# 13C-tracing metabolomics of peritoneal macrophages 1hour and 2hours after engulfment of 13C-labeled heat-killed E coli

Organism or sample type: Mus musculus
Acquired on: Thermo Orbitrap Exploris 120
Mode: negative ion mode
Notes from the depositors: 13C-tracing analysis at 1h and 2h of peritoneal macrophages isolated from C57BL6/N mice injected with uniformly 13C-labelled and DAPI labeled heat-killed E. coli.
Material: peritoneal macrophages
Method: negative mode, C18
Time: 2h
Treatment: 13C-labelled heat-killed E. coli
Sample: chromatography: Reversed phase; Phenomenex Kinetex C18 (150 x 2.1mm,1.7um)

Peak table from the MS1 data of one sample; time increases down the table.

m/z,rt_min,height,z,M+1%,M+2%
222.125,2.11,1.1e5,-,-,-
430.182,2.11,2.8e5,-,-,-
93.824,2.11,2.4e5,-,-,-
585.492,2.11,2.3e5,-,-,-
611.329,2.11,2.1e5,1,48,-
462.257,2.11,1.7e5,-,-,-
355.107,2.11,1.4e5,-,-,-
844.605,2.11,1.3e5,-,-,-
92.928,2.12,2.2e5,-,-,-
561.401,2.12,1.6e5,-,-,-
161.022,2.12,1.2e5,-,-,-
448.167,2.12,1.2e5,-,-,-
367.161,2.12,6.9e5,-,-,-
311.223,2.12,3.1e5,-,-,-
389.283,2.12,2.8e5,-,-,-
349.091,2.12,2.5e5,-,-,-
389.340,2.12,2.3e5,-,-,-
826.560,2.12,2.3e5,-,-,-
790.558,2.12,1.6e5,-,-,-
373.278,2.12,1.6e5,-,-,-
784.403,2.12,1.5e5,-,-,-
134.897,2.12,1.4e5,-,-,-
299.044,2.12,1.1e5,-,-,-
507.191,2.12,1.1e5,-,-,-
821.547,2.12,7.8e4,-,-,-
375.309,2.13,6.1e5,-,-,-
167.144,2.13,2.6e5,-,-,-
489.147,2.13,2.4e5,-,-,-
429.333,2.13,2.3e5,-,-,-
864.575,2.13,1.8e5,-,-,-
293.176,2.13,1.8e5,-,-,-
187.098,2.13,1.8e5,-,-,-
115.040,2.13,1.7e5,-,-,-
762.585,2.13,5.2e5,-,-,-
840.574,2.13,3.0e5,-,-,-
406.307,2.13,1.8e5,-,-,-
716.523,2.13,1.4e5,-,-,-
159.939,2.13,1.3e5,-,-,-
381.241,2.13,1.2e5,-,-,-
417.209,2.13,1.2e5,-,-,-
289.166,2.13,1.2e5,-,-,-
387.257,2.13,1.0e5,-,-,-
257.212,2.14,5.3e5,-,-,-
390.276,2.14,3.0e5,-,-,-
375.257,2.14,2.8e5,-,-,-
524.278,2.14,2.7e5,-,-,-
253.181,2.14,2.3e5,-,-,-
734.498,2.14,1.8e5,-,-,-
872.694,2.14,1.8e5,-,-,-
392.292,2.14,1.6e5,-,-,-
425.240,2.14,1.6e5,-,-,-
782.497,2.14,1.5e5,-,-,-
447.244,2.14,1.4e5,-,-,-
384.178,2.14,1.4e5,-,-,-
365.257,2.14,1.3e5,-,-,-
761.516,2.14,2.6e5,-,-,-
194.082,2.14,2.5e5,-,-,-
415.211,2.14,1.6e5,-,-,-
777.563,2.14,1.2e5,-,-,-
531.248,2.15,1.5e5,-,-,-
385.171,2.15,1.3e5,-,-,-
123.902,2.15,1.9e5,-,-,-
804.613,2.15,1.7e5,-,-,-
327.218,2.15,1.6e5,-,-,-
305.186,2.15,1.6e5,-,-,-
207.106,2.15,1.5e5,-,-,-
393.296,2.15,1.3e5,-,-,-
479.118,2.15,4.8e5,-,-,-
762.528,2.15,2.0e5,-,-,-
325.133,2.15,1.4e5,-,-,-
147.019,2.15,1.0e5,-,-,-
253.145,2.16,3.0e5,-,-,-
348.266,2.16,2.2e5,-,-,-
791.543,2.16,1.7e5,1,69,-
769.495,2.16,1.3e5,-,-,-
419.283,2.16,2.3e5,-,-,-
413.197,2.16,2.0e5,-,-,-
701.425,2.16,1.7e5,-,-,-
841.579,2.16,1.7e5,-,-,-
138.890,2.16,1.4e5,-,-,-
426.877,2.17,4.8e5,-,-,-
731.568,2.17,3.5e5,-,-,-
127.040,2.17,3.1e5,-,-,-
354.203,2.17,3.1e5,-,-,-
65.275,2.17,2.2e5,-,-,-
375.268,2.17,1.7e5,-,-,-
378.250,2.17,1.7e5,-,-,-
293.176,2.17,1.5e5,-,-,-
94.925,2.17,1.3e5,-,-,-
240.081,2.17,9.8e4,-,-,-
405.304,2.17,6.4e5,-,-,-
243.197,2.17,5.9e5,-,-,-
225.150,2.17,5.6e5,-,-,-
83.050,2.17,5.5e5,-,-,-
474.879,2.17,4.9e5,-,-,-
318.905,2.17,4.1e5,-,-,-
665.449,2.17,4.0e5,-,-,-
457.212,2.17,3.7e5,-,-,-
417.268,2.17,3.4e5,-,-,-
393.312,2.17,3.3e5,-,-,-
432.868,2.17,3.0e5,-,-,-
194.176,2.17,2.9e5,-,-,-
316.908,2.17,2.8e5,-,-,-
183.139,2.17,2.8e5,-,-,-
476.876,2.17,2.7e5,-,-,-
464.850,2.17,2.4e5,-,-,-
637.417,2.17,2.1e5,-,-,-
466.847,2.17,1.9e5,-,-,-
724.529,2.17,1.7e5,-,-,-
365.156,2.17,1.4e5,-,-,-
373.136,2.17,9.9e4,-,-,-
346.260,2.18,2.4e5,-,-,-
728.560,2.18,2.3e5,-,-,-
468.845,2.18,1.9e5,-,-,-
478.874,2.18,1.5e5,-,-,-
535.349,2.18,1.5e5,-,-,-
97.579,2.18,1.4e5,-,-,-
549.365,2.18,2.4e5,-,-,-
734.535,2.18,2.4e5,-,-,-
367.168,2.18,1.8e5,-,-,-
467.276,2.18,1.6e5,-,-,-
91.022,2.19,6.9e5,-,-,-
314.078,2.19,6.1e5,-,-,-
297.047,2.19,4.1e5,-,-,-
593.391,2.19,3.5e5,1,41,-
256.236,2.19,2.3e5,-,-,-
381.195,2.19,5.7e5,-,-,-
578.302,2.19,3.3e5,-,-,-
339.236,2.19,3.1e5,-,-,-
758.579,2.20,2.7e5,-,-,-
367.270,2.20,2.6e5,-,-,-
780.592,2.20,2.4e5,-,-,-
501.220,2.20,1.9e5,-,-,-
505.339,2.20,1.6e5,-,-,-
444.261,2.20,1.2e5,-,-,-
602.347,2.20,4.8e5,1,50,-
422.150,2.20,4.6e5,-,-,-
611.037,2.20,3.9e5,-,-,-
645.531,2.20,3.6e5,1,65,-
363.185,2.20,3.4e5,-,-,-
597.021,2.20,3.2e5,-,-,-
348.203,2.20,1.9e5,-,-,-
384.175,2.20,1.4e5,-,-,-
299.045,2.20,1.4e5,-,-,-
455.268,2.20,4.8e5,-,-,-
547.422,2.20,4.6e5,-,-,-
722.513,2.20,3.9e5,-,-,-
404.292,2.20,3.7e5,-,-,-
471.264,2.20,3.6e5,-,-,-
839.487,2.20,3.6e5,1,60,-
551.363,2.20,3.1e5,-,-,-
537.310,2.20,2.8e5,-,-,-
377.273,2.20,2.8e5,-,-,-
495.300,2.20,2.5e5,-,-,-
439.256,2.20,2.3e5,-,-,-
586.992,2.20,2.2e5,-,-,-
461.349,2.20,1.9e5,-,-,-
97.579,2.20,1.9e5,-,-,-
325.239,2.20,1.7e5,-,-,-
579.412,2.20,1.6e5,-,-,-
161.022,2.20,1.6e5,-,-,-
91.305,2.20,1.3e5,-,-,-
93.001,2.20,9.3e4,-,-,-
747.566,2.21,6.8e5,-,-,-
299.099,2.21,4.8e5,-,-,-
612.387,2.21,3.9e5,-,-,-
790.538,2.21,3.2e5,1,66,-
345.283,2.21,2.9e5,-,-,-
387.294,2.21,2.4e5,-,-,-
92.928,2.21,2.1e5,-,-,-
481.115,2.21,1.9e5,-,-,-
241.217,2.21,1.7e5,-,-,-
866.591,2.21,1.6e5,-,-,-
768.551,2.21,1.4e5,-,-,-
227.202,2.21,1.4e5,-,-,-
87.801,2.21,1.2e5,-,-,-
76.300,2.21,1.1e5,-,-,-
653.358,2.21,5.9e5,1,48,-
779.590,2.21,5.0e5,-,-,-
509.261,2.21,4.9e5,-,-,-
792.531,2.21,4.7e5,-,-,-
871.691,2.21,3.8e5,-,-,-
93.824,2.21,3.4e5,-,-,-
528.273,2.21,2.8e5,-,-,-
404.328,2.21,2.7e5,-,-,-
525.310,2.21,2.6e5,-,-,-
792.554,2.21,2.3e5,-,-,-
395.239,2.21,2.0e5,-,-,-
160.038,2.21,2.0e5,-,-,-
829.579,2.21,1.8e5,-,-,-
758.498,2.21,1.7e5,-,-,-
80.002,2.21,1.3e5,-,-,-
521.219,2.22,5.7e5,-,-,-
452.295,2.22,5.3e5,-,-,-
842.591,2.22,5.3e5,1,52,-
815.487,2.22,4.8e5,-,-,-
483.342,2.22,4.0e5,-,-,-
578.347,2.22,3.8e5,-,-,-
819.550,2.22,2.6e5,-,-,-
590.446,2.22,2.5e5,-,-,-
